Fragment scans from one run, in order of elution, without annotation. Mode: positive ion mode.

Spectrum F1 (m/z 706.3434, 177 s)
149.0598 (14), 167.0703 (100), 177.0547 (14), 181.0860 (23), 193.0859 (12), 209.0809 (14), 211.0965 (24)

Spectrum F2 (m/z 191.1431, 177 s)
69.0342 (21), 69.0705 (12), 81.0704 (15), 93.0703 (10), 95.0860 (12), 105.0702 (9), 107.0496 (10), 107.0859 (42), 109.1015 (36), 121.1014 (34), 131.0857 (25), 133.1013 (100), 135.0805 (30), 137.0962 (10), 145.1013 (11), 147.1168 (12), 149.0961 (9), 149.1326 (29), 158.1088 (9), 163.1479 (10), 173.1325 (57), 191.1431 (85)

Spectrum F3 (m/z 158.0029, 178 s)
55.9351 (23), 78.9975 (17), 90.9481 (5), 97.0080 (31), 106.9923 (92), 107.9507 (4), 115.9643 (9), 117.9597 (5), 125.0027 (100), 128.9509 (29), 135.9453 (13), 146.9613 (8), 153.9559 (4)

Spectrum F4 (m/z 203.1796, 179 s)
67.0548 (7), 69.0704 (17), 81.0703 (30), 84.9601 (28), 91.0545 (10), 93.0701 (13), 95.0858 (43), 105.0701 (38), 107.0857 (20), 109.1013 (31), 119.0855 (36), 121.1011 (20), 123.1168 (10), 133.1011 (49), 145.1010 (6), 147.1166 (100), 148.1196 (8), 160.1234 (6), 161.1322 (32), 162.9736 (9), 175.1479 (7), 203.1792 (94)

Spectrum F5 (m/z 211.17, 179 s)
69.0704 (23), 81.0703 (18), 83.0495 (14), 83.0859 (10), 93.0701 (9), 95.0858 (36), 107.0857 (20), 109.0650 (16), 109.1013 (100), 119.0855 (21), 121.1010 (12), 123.0804 (14), 123.1167 (14), 133.1010 (20), 135.1166 (66), 137.0959 (19), 142.0972 (21), 151.1116 (13), 151.1478 (16), 167.0700 (16), 175.1478 (17), 193.1587 (11)

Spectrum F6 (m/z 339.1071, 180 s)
69.0339 (6), 81.0339 (12), 85.0287 (4), 109.0287 (5), 145.0281 (38), 177.0543 (100), 178.0580 (5)

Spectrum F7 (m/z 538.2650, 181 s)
105.0701 (5), 133.0647 (11), 161.0594 (42), 192.0780 (4), 193.0856 (100), 194.0894 (6)

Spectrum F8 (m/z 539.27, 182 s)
105.0701 (7), 133.0647 (12), 161.0596 (41), 162.0629 (8), 165.0909 (5), 192.0780 (5), 193.0858 (100), 194.0892 (20)

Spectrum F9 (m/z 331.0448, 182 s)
114.0914 (10), 271.0232 (16), 299.0181 (100), 300.0228 (8), 316.0208 (50), 331.0443 (52)

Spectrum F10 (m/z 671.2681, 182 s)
114.0915 (6), 153.0185 (15), 167.0703 (5), 189.0521 (62), 202.0597 (5), 205.0468 (17), 216.0752 (10), 219.0631 (7), 232.0706 (15), 233.0782 (100), 234.0858 (54), 235.0912 (6), 247.0939 (57), 413.1566 (7), 429.1519 (43), 443.1672 (97), 444.1732 (29), 459.1648 (8), 671.2620 (6)

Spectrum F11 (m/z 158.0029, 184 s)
55.9351 (22), 78.9975 (18), 90.9480 (5), 97.0079 (33), 106.9922 (91), 107.9507 (4), 115.9642 (10), 117.9595 (4), 125.0025 (100), 128.9507 (28), 135.9452 (14), 146.9611 (8), 153.9557 (5)

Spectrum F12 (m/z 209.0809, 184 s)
55.0185 (14), 69.0705 (11), 75.0445 (12), 91.0545 (21), 93.0338 (30), 93.0702 (18), 95.0494 (11), 97.0650 (10), 103.0544 (12), 106.0415 (53), 121.0648 (73), 125.0596 (21), 125.0961 (10), 134.0361 (10), 142.0973 (38), 149.0595 (100), 153.0908 (19), 177.0544 (36), 181.0854 (15), 191.1428 (18), 203.9384 (14), 209.0807 (14)

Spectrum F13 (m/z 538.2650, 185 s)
105.0702 (5), 133.0648 (10), 161.0596 (41), 192.0778 (4), 193.0858 (100), 194.0895 (6)

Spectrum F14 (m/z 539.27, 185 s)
105.0701 (6), 133.0648 (12), 161.0596 (41), 162.0629 (7), 165.0909 (5), 192.0779 (4), 193.0858 (100), 194.0892 (19)

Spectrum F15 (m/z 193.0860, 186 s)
69.0705 (12), 79.0548 (7), 91.0545 (6), 103.0544 (6), 105.0701 (81), 107.0855 (5), 115.0546 (8), 118.0414 (11), 124.0869 (30), 126.1023 (8), 133.0648 (100), 133.1010 (9), 134.0676 (7), 135.0445 (7), 135.0802 (6), 136.0868 (22), 137.0599 (7), 150.0675 (18), 161.0596 (75), 165.0908 (19), 178.0622 (6), 193.0858 (75)

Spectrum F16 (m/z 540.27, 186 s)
105.0701 (6), 133.0648 (13), 134.0680 (7), 161.0596 (42), 162.0629 (24), 165.0909 (4), 193.0858 (100), 194.0892 (63), 195.0909 (9)

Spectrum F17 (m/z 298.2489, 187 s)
60.0564 (11), 65.9519 (4), 69.0704 (64), 72.0562 (20), 84.0811 (15), 86.0604 (3), 100.0760 (3), 102.0916 (13), 109.1012 (6), 120.1019 (22), 127.0863 (7), 130.0975 (23), 140.1183 (13), 144.1133 (14), 153.1272 (6), 154.0212 (3), 162.1236 (43), 170.1539 (6), 198.1599 (69), 212.1762 (12), 230.1859 (61), 298.2485 (100)

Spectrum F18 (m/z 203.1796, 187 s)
55.0549 (5), 67.0549 (7), 69.0704 (15), 81.0703 (47), 84.9602 (21), 91.0545 (10), 93.0703 (13), 95.0859 (37), 105.0701 (37), 107.0858 (20), 109.1014 (25), 119.0857 (32), 121.1013 (21), 123.1170 (8), 133.1011 (38), 135.1170 (7), 147.1167 (100), 148.1199 (6), 161.1323 (22), 162.9732 (5), 175.1479 (5), 203.1792 (68)

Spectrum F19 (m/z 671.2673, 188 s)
153.0179 (8), 177.0546 (4), 189.0520 (58), 202.0596 (5), 203.0676 (6), 205.0471 (10), 216.0746 (7), 219.0626 (6), 232.0698 (9), 233.0780 (100), 234.0856 (46), 247.0937 (62), 413.1566 (6), 429.1515 (42), 443.1670 (79), 444.1739 (28), 445.1796 (5), 457.1805 (5), 459.1593 (7), 671.2659 (6)

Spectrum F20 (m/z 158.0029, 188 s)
55.9351 (22), 78.9975 (17), 90.9480 (5), 97.0079 (30), 106.9922 (89), 107.9506 (4), 115.9642 (9), 117.9596 (5), 125.0025 (100), 128.9507 (27), 135.9453 (13), 146.9612 (8), 153.9557 (4)

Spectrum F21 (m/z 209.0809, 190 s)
55.0185 (15), 69.0704 (17), 75.0444 (13), 83.0496 (12), 91.0546 (17), 93.0338 (28), 93.0703 (21), 95.0494 (12), 103.0544 (14), 106.0415 (58), 107.0858 (11), 109.1016 (11), 121.0649 (75), 125.0598 (28), 142.0974 (41), 145.0279 (10), 149.0596 (100), 153.0905 (16), 177.0546 (37), 181.0860 (14), 203.9380 (25), 209.0800 (16)

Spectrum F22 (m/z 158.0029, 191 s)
55.9350 (22), 78.9974 (18), 90.9480 (5), 97.0078 (33), 106.9921 (89), 115.9641 (9), 117.9595 (4), 125.0025 (100), 128.9507 (28), 135.9452 (13), 146.9611 (8), 153.9556 (5)

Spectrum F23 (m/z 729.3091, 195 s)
177.0545 (9), 189.0520 (39), 232.0704 (18), 233.0781 (54), 234.0861 (50), 247.0938 (25), 277.1042 (28), 291.1198 (86), 292.1226 (5), 307.1158 (13), 413.1551 (6), 427.1721 (9), 443.1670 (73), 444.1736 (21), 445.1808 (6), 457.1829 (40), 471.1978 (5), 487.1941 (34), 501.2090 (100), 502.2107 (9), 517.2045 (15), 729.3074 (10)

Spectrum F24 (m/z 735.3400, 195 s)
93.0338 (4), 121.0649 (4), 133.0649 (5), 149.0596 (14), 153.0911 (4), 161.0596 (31), 167.0702 (100), 168.0736 (12), 177.0546 (16), 181.0858 (10), 193.0859 (34), 194.0892 (6), 209.0807 (13)

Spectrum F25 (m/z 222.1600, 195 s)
69.0705 (75), 86.0353 (100), 154.0974 (13)

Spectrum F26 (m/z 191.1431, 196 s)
61.0113 (16), 67.0549 (17), 71.0498 (33), 81.0702 (17), 85.0651 (15), 93.0702 (17), 95.0858 (14), 97.0653 (14), 105.0702 (26), 105.9632 (18), 107.0858 (84), 109.1014 (65), 121.0650 (15), 121.1013 (63), 131.0856 (46), 133.1013 (43), 135.0806 (27), 145.1014 (19), 147.1168 (32), 149.1325 (24), 173.1325 (57), 191.1430 (100)

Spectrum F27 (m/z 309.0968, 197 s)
69.0341 (5), 69.0703 (6), 81.0339 (12), 81.0704 (7), 85.0288 (5), 95.0857 (5), 109.0285 (5), 109.1015 (5), 119.0495 (7), 147.0439 (100), 148.0472 (5), 240.1706 (12)

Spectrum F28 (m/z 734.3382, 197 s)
93.0339 (4), 133.0648 (6), 149.0596 (15), 153.0907 (5), 161.0595 (39), 167.0701 (100), 177.0544 (16), 181.0855 (10), 193.0858 (35), 209.0805 (14)

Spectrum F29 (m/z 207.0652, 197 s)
91.0546 (38), 119.0492 (100), 120.0525 (5), 147.0439 (84), 148.0474 (5), 151.0751 (4), 157.0393 (12), 164.0465 (10), 175.0388 (75), 176.0424 (6), 179.0700 (17), 184.9693 (10), 192.0415 (20), 207.0649 (34)

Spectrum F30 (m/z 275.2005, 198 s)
55.0549 (22), 67.0548 (29), 69.0705 (24), 79.0547 (23), 81.0704 (41), 83.0860 (16), 91.0546 (35), 93.0703 (32), 95.0859 (34), 105.0702 (73), 107.0858 (33), 109.1014 (20), 119.0857 (64), 121.1013 (22), 131.0856 (27), 133.1012 (94), 145.1012 (30), 147.1167 (62), 149.0961 (16), 159.1166 (21), 161.1323 (17), 275.2000 (100)

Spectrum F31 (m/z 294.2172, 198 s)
55.0549 (11), 60.0563 (10), 67.0549 (17), 69.0705 (86), 79.0548 (12), 81.0704 (27), 86.0354 (100), 91.0547 (9), 93.0702 (14), 95.0859 (18), 97.1016 (12), 105.0703 (11), 107.0858 (21), 109.1015 (12), 119.0857 (13), 121.1013 (12), 125.0961 (10), 133.1013 (13), 147.1171 (12), 154.0974 (44), 158.0924 (12), 275.2007 (14)

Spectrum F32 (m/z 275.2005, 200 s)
55.0549 (22), 67.0548 (32), 69.0705 (22), 79.0547 (27), 81.0704 (46), 83.0860 (18), 91.0546 (47), 93.0703 (41), 95.0859 (34), 105.0702 (83), 107.0858 (38), 109.1014 (19), 119.0857 (73), 121.1013 (24), 131.0855 (28), 133.1012 (100), 134.1045 (21), 145.1012 (28), 147.1168 (64), 159.1168 (20), 161.1324 (16), 275.2003 (67)

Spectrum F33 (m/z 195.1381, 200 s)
67.0548 (52), 69.0705 (28), 79.0547 (31), 81.0340 (24), 81.0704 (100), 90.9481 (20), 91.0546 (33), 93.0703 (67), 95.0859 (47), 107.0858 (36), 117.0701 (17), 118.9251 (25), 131.0855 (19), 133.1012 (50), 135.1168 (60), 145.0283 (28), 149.1324 (27), 159.1169 (25), 166.9952 (22), 177.0545 (31), 177.1271 (22), 195.1377 (27)

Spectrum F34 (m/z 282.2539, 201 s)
60.0563 (16), 69.0704 (69), 72.0562 (19), 73.0401 (5), 86.0968 (10), 104.1072 (39), 111.0918 (5), 128.1182 (40), 140.1181 (14), 146.1285 (20), 196.1804 (12), 208.1805 (5), 214.1911 (67), 264.2427 (4), 282.2535 (100)

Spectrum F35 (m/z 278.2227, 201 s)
69.0704 (100), 100.0760 (12), 111.0919 (7), 124.0870 (6), 125.0710 (22), 142.0974 (23), 210.1599 (21), 278.2223 (19)

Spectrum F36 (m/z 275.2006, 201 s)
55.0549 (21), 67.0548 (24), 69.0705 (20), 79.0547 (23), 81.0704 (41), 83.0860 (18), 91.0546 (45), 93.0703 (36), 95.0859 (32), 105.0702 (75), 107.0858 (36), 109.1014 (20), 119.0857 (67), 121.1012 (24), 131.0855 (24), 133.1012 (100), 145.1012 (29), 147.1168 (62), 149.0962 (20), 159.1169 (20), 161.1326 (19), 275.2003 (84)

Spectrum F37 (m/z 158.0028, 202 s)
55.9351 (21), 74.9381 (5), 78.9976 (18), 90.9481 (4), 97.0080 (32), 106.9922 (99), 107.9507 (4), 115.9643 (12), 117.9596 (6), 125.0026 (100), 128.9508 (25), 135.9454 (12), 146.9613 (7), 153.9558 (4)

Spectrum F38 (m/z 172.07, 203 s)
58.0407 (15), 69.0341 (13), 86.0354 (100)

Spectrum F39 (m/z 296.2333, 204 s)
69.0704 (9), 84.0812 (100), 97.0890 (6), 98.0716 (8), 112.0872 (32), 124.0870 (6), 126.1027 (4), 138.1025 (4), 140.1181 (24), 141.1261 (6), 166.1337 (35), 194.1650 (14), 208.1807 (8), 238.1911 (5)

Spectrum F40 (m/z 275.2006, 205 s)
55.0549 (24), 67.0548 (30), 69.0704 (32), 79.0546 (21), 81.0703 (50), 91.0546 (49), 93.0702 (39), 95.0858 (40), 105.0701 (74), 107.0856 (37), 109.1014 (21), 119.0856 (82), 121.1011 (29), 131.0854 (29), 133.1011 (94), 145.1010 (34), 147.1166 (85), 149.0959 (21), 159.1167 (28), 161.1322 (24), 173.1322 (21), 275.2000 (100)

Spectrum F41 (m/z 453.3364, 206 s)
81.0704 (50), 95.0859 (100), 105.0702 (48), 107.0858 (93), 109.1015 (77), 119.0857 (98), 121.1015 (73), 133.1013 (66), 135.1169 (44), 145.1013 (71), 147.1168 (84), 149.1325 (50), 159.1168 (87), 161.1324 (54), 173.1325 (78), 175.1480 (41), 187.1482 (72), 189.1638 (67), 199.1481 (41), 201.1637 (98), 215.1792 (45), 407.3308 (39)

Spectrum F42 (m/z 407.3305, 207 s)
69.0705 (42), 81.0704 (52), 95.0859 (99), 105.0701 (43), 107.0858 (73), 109.1014 (57), 119.0857 (72), 121.1013 (62), 133.1012 (50), 135.1169 (42), 145.1011 (59), 147.1168 (64), 149.1324 (39), 159.1167 (60), 161.1325 (43), 173.1324 (84), 175.1481 (37), 185.1325 (47), 187.1480 (100), 201.1636 (65), 213.1636 (43), 407.3310 (50)

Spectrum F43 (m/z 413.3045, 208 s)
81.0704 (4), 93.0702 (6), 95.0859 (4), 99.0808 (5), 105.0702 (5), 107.0858 (23), 119.0857 (8), 121.1014 (6), 131.0856 (5), 133.1013 (6), 145.1012 (4), 147.1167 (15), 149.1324 (100), 150.1357 (5), 159.1168 (7), 161.1324 (22), 175.1479 (7), 187.1479 (6), 189.1638 (9), 201.1637 (9), 367.3003 (4)

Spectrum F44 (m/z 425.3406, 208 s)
81.0703 (36), 93.0701 (28), 95.0857 (57), 105.0701 (47), 107.0856 (69), 109.1013 (33), 119.0855 (64), 121.1012 (48), 131.0854 (27), 133.1011 (47), 135.1166 (40), 145.1010 (35), 147.1166 (100), 149.1322 (52), 159.1165 (43), 161.1321 (41), 163.1479 (22), 173.1323 (35), 175.1480 (28), 177.1636 (23), 187.1478 (46), 201.1633 (33)

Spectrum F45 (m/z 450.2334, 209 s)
111.0444 (14), 155.0702 (100), 156.0738 (5), 173.0809 (26), 217.1071 (15), 433.2062 (5)

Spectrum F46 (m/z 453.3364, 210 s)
64.0176 (49), 81.0704 (54), 95.0858 (100), 105.0700 (41), 107.0858 (70), 109.1015 (77), 119.0857 (87), 121.1013 (66), 133.1011 (51), 135.1172 (38), 145.1011 (45), 147.1166 (67), 149.1325 (46), 159.1167 (54), 161.1325 (70), 173.1322 (50), 175.1480 (64), 187.1479 (51), 189.1636 (53), 201.1637 (74), 203.1792 (75), 213.1636 (38)

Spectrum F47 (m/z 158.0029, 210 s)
55.9351 (21), 78.9975 (20), 90.9481 (5), 97.0079 (32), 106.9922 (100), 115.9642 (12), 117.9596 (6), 125.0026 (100), 128.9508 (25), 135.9453 (12), 146.9612 (7)

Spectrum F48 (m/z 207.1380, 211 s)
85.0289 (19), 91.0546 (25), 97.0650 (31), 107.0858 (23), 109.0650 (100), 111.0806 (90), 119.0493 (44), 119.0857 (26), 121.1012 (24), 123.0804 (25), 133.1010 (19), 147.0440 (44), 147.1167 (50), 149.0958 (37), 151.0752 (52), 165.1271 (27), 171.1165 (30), 175.0390 (29), 179.0699 (23), 184.9690 (45), 189.1273 (42), 207.1375 (55)

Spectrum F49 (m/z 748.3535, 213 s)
93.0338 (5), 121.0648 (5), 133.0649 (5), 149.0596 (14), 153.0908 (6), 161.0594 (31), 167.0700 (100), 177.0543 (17), 178.0620 (6), 181.0855 (14), 191.0698 (4), 193.0857 (37), 209.0806 (20)

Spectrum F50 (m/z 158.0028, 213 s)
55.9351 (20), 74.9380 (5), 78.9975 (18), 90.9480 (4), 97.0079 (32), 106.9922 (94), 107.9507 (4), 115.9642 (12), 117.9596 (6), 125.0026 (100), 128.9507 (24), 135.9453 (12), 146.9612 (7)

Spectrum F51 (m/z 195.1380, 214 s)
67.0548 (47), 69.0705 (18), 79.0547 (27), 81.0339 (18), 81.0704 (100), 91.0546 (32), 93.0703 (66), 95.0859 (46), 97.0651 (16), 107.0858 (35), 117.0700 (16), 118.9251 (16), 121.1013 (15), 131.0856 (19), 133.1012 (45), 135.1168 (63), 149.1325 (25), 159.1167 (24), 166.9953 (18), 177.0545 (19), 177.1273 (19), 195.1377 (26)

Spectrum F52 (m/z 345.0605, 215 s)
285.0390 (11), 313.0339 (100), 314.0389 (13), 315.0131 (12), 329.0287 (6), 330.0367 (94), 331.0401 (7), 345.0602 (72)

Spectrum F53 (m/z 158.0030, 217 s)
55.9351 (20), 74.9381 (4), 78.9975 (19), 90.9480 (5), 97.0079 (30), 106.9922 (100), 115.9642 (13), 117.9596 (7), 125.0025 (98), 128.9507 (24), 135.9453 (11), 146.9612 (7)

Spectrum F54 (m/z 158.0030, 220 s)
55.9351 (19), 74.9380 (5), 78.9975 (19), 90.9480 (5), 97.0079 (30), 106.9922 (93), 115.9642 (14), 117.9595 (7), 125.0025 (100), 128.9507 (23), 135.9453 (12), 146.9612 (8)

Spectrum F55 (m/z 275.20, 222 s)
55.0549 (31), 67.0549 (38), 69.0706 (30), 79.0547 (21), 81.0704 (54), 91.0546 (47), 93.0702 (44), 95.0860 (39), 105.0702 (88), 107.0859 (46), 109.1016 (31), 119.0857 (85), 121.1008 (29), 131.0491 (31), 131.0856 (31), 133.1012 (100), 135.1170 (19), 145.1010 (36), 147.1167 (75), 159.1165 (27), 173.1322 (22), 275.2001 (93)

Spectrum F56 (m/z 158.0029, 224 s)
55.9351 (20), 74.9380 (5), 78.9975 (19), 90.9481 (4), 97.0079 (31), 106.9922 (100), 115.9643 (13), 117.9597 (7), 125.0026 (99), 128.9508 (23), 135.9453 (11), 146.9612 (6)

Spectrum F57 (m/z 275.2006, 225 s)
55.0549 (22), 67.0547 (31), 69.0705 (34), 81.0703 (55), 83.0859 (25), 91.0546 (46), 93.0702 (32), 95.0857 (46), 105.0700 (85), 107.0857 (41), 109.1013 (27), 119.0857 (80), 121.1009 (33), 131.0853 (32), 133.1010 (100), 135.1166 (20), 145.1011 (35), 147.1166 (73), 149.0958 (21), 159.1165 (28), 161.1318 (26), 275.2002 (90)

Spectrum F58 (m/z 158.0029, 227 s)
55.9350 (18), 74.9380 (5), 78.9974 (16), 90.9480 (4), 97.0078 (33), 106.9921 (92), 115.9641 (14), 117.9595 (7), 125.0025 (100), 128.9507 (21), 135.9452 (11), 146.9612 (6)

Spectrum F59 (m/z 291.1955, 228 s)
55.0549 (44), 57.0341 (51), 67.0549 (59), 69.0704 (64), 79.0547 (51), 81.0702 (100), 91.0544 (43), 93.0704 (61), 95.0859 (58), 105.0698 (44), 107.0857 (70), 109.0651 (49), 109.1013 (41), 119.0855 (90), 121.1013 (46), 131.0853 (58), 133.1014 (41), 135.0804 (93), 145.1011 (64), 147.0805 (62), 149.0959 (43), 291.1945 (54)

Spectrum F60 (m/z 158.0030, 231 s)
55.9351 (18), 74.9381 (5), 78.9976 (21), 90.9481 (4), 97.0080 (29), 106.9923 (100), 115.9643 (14), 117.9597 (6), 125.0027 (92), 128.9509 (21), 135.9454 (11), 146.9613 (5)

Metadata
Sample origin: Euphorbiaceae
Mass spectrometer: Q-Exactive Plus
Preparation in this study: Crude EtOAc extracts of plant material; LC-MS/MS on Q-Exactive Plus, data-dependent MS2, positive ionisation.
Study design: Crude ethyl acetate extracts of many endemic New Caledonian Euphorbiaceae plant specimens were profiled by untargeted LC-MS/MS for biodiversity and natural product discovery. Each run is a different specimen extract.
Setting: New Caledonia
Extract: ethyl acetate
Material: plant crude extract
Method: Q-Exactive Plus, ddMS2, positive mode
Project: New Caledonian Euphorbiaceae part2
